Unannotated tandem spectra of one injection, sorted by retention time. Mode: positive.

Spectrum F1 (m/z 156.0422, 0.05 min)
strong (>30%): 156.0423 113.9640 72.9378 131.9745
medium (5-30%): 74.0971 90.9483 115.9645 130.0628 114.9663
weak (<5%): 108.9586 73.9383 133.9747 74.9383 132.9588 132.9767 92.9485 121.0534 59.0524

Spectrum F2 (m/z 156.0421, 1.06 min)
strong (>30%): 156.0421 113.9640 72.9378 131.9743
medium (5-30%): 90.9482 74.0971 130.0632 115.9643 133.9747 114.9646
weak (<5%): 74.9382 108.9587 132.9761 115.1326 73.9383 92.9488

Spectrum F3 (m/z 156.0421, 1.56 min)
strong (>30%): 156.0421 113.9640 72.9378 131.9743
medium (5-30%): 74.0971 90.9484 115.9642 130.0630 133.9749 108.9587
weak (<5%): 114.9659 132.9761

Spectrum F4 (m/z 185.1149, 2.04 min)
strong (>30%): 185.1150
medium (5-30%): 84.9603 162.0078 95.0162 163.1144 79.0215
weak (<5%): 143.9967 110.9658 102.9703 132.9234 67.0848 56.9659

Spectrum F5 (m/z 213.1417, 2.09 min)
strong (>30%): 213.1417 145.0428
medium (5-30%): 129.0479 195.1312 197.1105 179.0996 131.0270
weak (<5%): 147.0220 149.9402 131.9297 196.1327 88.0760 146.0417 112.0312 121.0131

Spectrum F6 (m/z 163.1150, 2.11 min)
strong (>30%): 113.9641 131.9741 72.9377 139.9823
medium (5-30%): 140.0296 90.9483 116.9664 100.0246 163.1115 79.0215 129.0706 61.0108 135.0803 55.9769
weak (<5%): 51.0605 53.9843

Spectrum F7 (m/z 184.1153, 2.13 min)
strong (>30%): 95.0164 161.0993 81.0704 79.0216 93.0372
medium (5-30%): 61.0112 77.0058 84.9602 75.0269 179.1101 184.1154 162.0072 81.0009
weak (<5%): 62.9904 96.9956 58.0658 85.1020 162.1026 83.0863 142.9021 159.9816 115.9645 59.0738 74.1061 62.0885

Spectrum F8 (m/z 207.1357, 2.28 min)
strong (>30%): 207.1359 115.9641
medium (5-30%): 84.9603 133.9748 143.9973 166.8102
weak (<5%): 82.0669

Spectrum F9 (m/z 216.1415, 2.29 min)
strong (>30%): 216.1416
medium (5-30%): 92.0532 176.1466 151.9387 80.9484
weak (<5%): 133.9271 90.9772 132.0469 76.0219

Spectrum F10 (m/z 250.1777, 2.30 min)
strong (>30%): 250.1776
medium (5-30%): 227.0400 81.0704 223.8764

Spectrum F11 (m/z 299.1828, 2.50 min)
strong (>30%): 299.1830
medium (5-30%): 282.2774 253.1771
weak (<5%): 219.2692

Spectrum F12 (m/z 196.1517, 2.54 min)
strong (>30%): 113.9640 131.9744
medium (5-30%): 72.9378 139.1117 91.0580 154.9900 149.9848 90.9484 173.0010
weak (<5%): 173.1355 57.0707 114.9658 108.9588 132.9760 140.1156 81.0705 62.9906 157.0018 60.8993

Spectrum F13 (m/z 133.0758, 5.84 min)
strong (>30%): 64.9280 123.9645
medium (5-30%): 133.0760 105.9541 62.9298
weak (<5%): 122.9699 110.0605 82.9383 121.9662 92.0499

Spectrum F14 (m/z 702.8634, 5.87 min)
strong (>30%): 226.9515 158.9641 90.9772
medium (5-30%): 362.9277
weak (<5%): 95.0909 563.4713 116.8362 248.9396 74.9389 71.9298 81.1064 57.0369

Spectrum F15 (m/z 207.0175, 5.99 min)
strong (>30%): 115.9643 133.9747
medium (5-30%): 184.0016 165.9908 156.9908
weak (<5%): 116.9727 165.1138 148.0867 107.0608 124.0872 80.9485 138.9798 113.9639 102.9567 142.9750 74.9383 207.0174 59.0612

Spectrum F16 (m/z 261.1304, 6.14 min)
strong (>30%): 261.1308
medium (5-30%): 256.8863 228.8910 255.8853 244.8890 57.9357 238.8738 192.8287

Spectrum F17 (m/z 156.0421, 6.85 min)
strong (>30%): 113.9640 156.0421 72.9378 131.9743
medium (5-30%): 90.9482 115.9643 74.0970 130.0632 114.9662 132.9763 73.9383 133.9746 74.9383 108.9585
weak (<5%): 149.9851 92.9486 91.9487

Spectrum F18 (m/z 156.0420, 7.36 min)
strong (>30%): 156.0421 113.9640 72.9378 131.9743
medium (5-30%): 90.9482 74.0972 115.9643 130.0632 133.9746 73.9382 108.9587
weak (<5%): 114.9663 74.9381 132.9585 132.9756 92.9487 59.9592

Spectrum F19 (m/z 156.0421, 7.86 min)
strong (>30%): 156.0421 113.9640 72.9378 131.9744
medium (5-30%): 74.0972 90.9482 115.9648 130.0631 114.9669
weak (<5%): 74.9382 73.9382 133.9744 102.9485 130.1229 132.9776 72.0781 78.8863

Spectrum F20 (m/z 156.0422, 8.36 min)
strong (>30%): 156.0421 113.9640 72.9378 131.9743
medium (5-30%): 90.9481 115.9645 74.0971 130.0628 133.9745
weak (<5%): 114.9664 74.9381 132.9767 108.9590 73.9384

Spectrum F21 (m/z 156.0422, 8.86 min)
strong (>30%): 156.0422 113.9641 72.9378 131.9745
medium (5-30%): 90.9483 74.0971 115.9645 130.0631 132.9772 108.9584
weak (<5%): 114.9665 133.9751 73.9384 74.9382 59.9580 113.0444

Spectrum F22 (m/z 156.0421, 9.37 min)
strong (>30%): 156.0420 113.9640 72.9378
medium (5-30%): 131.9741 74.0971 115.9642 90.9482 130.0629 133.9745
weak (<5%): 132.9757 114.9664 80.0678

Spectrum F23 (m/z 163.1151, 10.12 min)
strong (>30%): 113.9640 131.9744 72.9379
medium (5-30%): 139.9823 100.0250 116.9662 140.0298 90.9481 107.0861 163.1112 112.9671 79.0216 84.9504 54.9478

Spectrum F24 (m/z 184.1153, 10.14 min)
strong (>30%): 95.0163 161.0992 81.0705 93.0370 79.0216
medium (5-30%): 77.0060 84.9603 61.0113 179.1094 75.0269 81.0008 58.0660 162.0074 113.0269 184.1142
weak (<5%): 162.1013 83.0862 62.9905 82.0741 85.1020 118.0320 115.9646

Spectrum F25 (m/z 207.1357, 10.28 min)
strong (>30%): 207.1361 115.9643
medium (5-30%): 133.9749 84.9603 102.9704 143.9973 149.0603 184.0017 82.0740 175.0493 77.9235
weak (<5%): 79.0941 78.1006 81.1169

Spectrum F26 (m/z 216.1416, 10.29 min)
strong (>30%): 216.1416
medium (5-30%): 92.0533 176.1468 151.9386 80.9484
weak (<5%): 123.0243 169.9488 90.9772 72.9996 81.0450

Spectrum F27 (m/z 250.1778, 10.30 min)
strong (>30%): 250.1779
medium (5-30%): 84.0822 77.0314 75.9314

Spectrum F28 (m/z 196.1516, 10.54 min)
strong (>30%): 113.9640 131.9743
medium (5-30%): 72.9378 91.0580 139.1118 154.9906 149.9848 173.1358
weak (<5%): 173.0007 90.9483 140.1150 81.0705 105.0732 114.9658 98.9845 57.0706 145.1037 132.9775 81.0012 108.9585

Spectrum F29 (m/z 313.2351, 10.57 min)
strong (>30%): 313.2350
medium (5-30%): 208.9972 180.1861 111.9677
weak (<5%): 69.0275 58.9118 63.0926

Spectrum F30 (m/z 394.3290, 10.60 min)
strong (>30%): 394.3300
medium (5-30%): 239.0996 294.3190 373.0637 83.8782

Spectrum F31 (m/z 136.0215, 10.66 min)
strong (>30%): 136.0216
weak (<5%): 109.0762 107.0857 55.9352 95.0857 68.0507

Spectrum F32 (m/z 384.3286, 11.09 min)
strong (>30%): 384.3290
medium (5-30%): 92.0529 231.7940
weak (<5%): 73.0087 54.0800 57.0717

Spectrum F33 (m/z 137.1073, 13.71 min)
strong (>30%): 137.1072
weak (<5%): 137.0822 137.0715 136.1120

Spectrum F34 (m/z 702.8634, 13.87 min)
strong (>30%): 226.9516 158.9642 90.9771
medium (5-30%): 362.9264
weak (<5%): 652.1392 269.8727 227.9548 179.9244

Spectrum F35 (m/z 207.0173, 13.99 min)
strong (>30%): 115.9643 133.9747
medium (5-30%): 184.0016 165.9908 156.9906 116.9726
weak (<5%): 165.1133 148.0868 107.0607 124.0871 80.9483 166.0973 142.9751 84.9463 134.9725 59.0611 138.9799 113.9639 102.9564 83.0608

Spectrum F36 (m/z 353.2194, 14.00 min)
strong (>30%): 230.1399
medium (5-30%): 124.0875 148.0871 90.9770 231.1431 80.9486 208.8738 208.0079 79.0231

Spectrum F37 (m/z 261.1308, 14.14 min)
strong (>30%): 261.1309
medium (5-30%): 256.8864 228.8904 254.8905 244.8884 84.9599 129.9834 210.8827 57.9355 53.0317

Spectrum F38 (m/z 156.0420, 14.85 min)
strong (>30%): 113.9640 156.0420 72.9378 131.9742
medium (5-30%): 90.9481 115.9644 74.0971 132.9770 130.0629 114.9656 133.9746 73.9382 74.9381 108.9585
weak (<5%): 92.9485 132.9589 96.9381 114.0399

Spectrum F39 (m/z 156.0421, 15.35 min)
strong (>30%): 156.0421 113.9639 72.9378 131.9744
medium (5-30%): 90.9483 74.0970 115.9643 130.0636 133.9747 74.9383 108.9584
weak (<5%): 114.9652 126.8888 132.9590

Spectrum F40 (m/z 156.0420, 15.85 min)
strong (>30%): 156.0420 113.9639 72.9378 131.9744
medium (5-30%): 90.9482 74.0971 115.9645 130.0634 133.9742
weak (<5%): 74.9381 108.9587 114.9662 73.9382 96.9693 67.9654

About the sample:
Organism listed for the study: Rattus norvegicus
Acquired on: Q Exactive
Study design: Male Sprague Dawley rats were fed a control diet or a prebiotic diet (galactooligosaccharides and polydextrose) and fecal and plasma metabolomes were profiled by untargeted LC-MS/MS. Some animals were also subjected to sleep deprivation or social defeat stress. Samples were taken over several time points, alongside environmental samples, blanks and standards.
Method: wash method
Project: ONR Primary - Stool and Plasma
Accession: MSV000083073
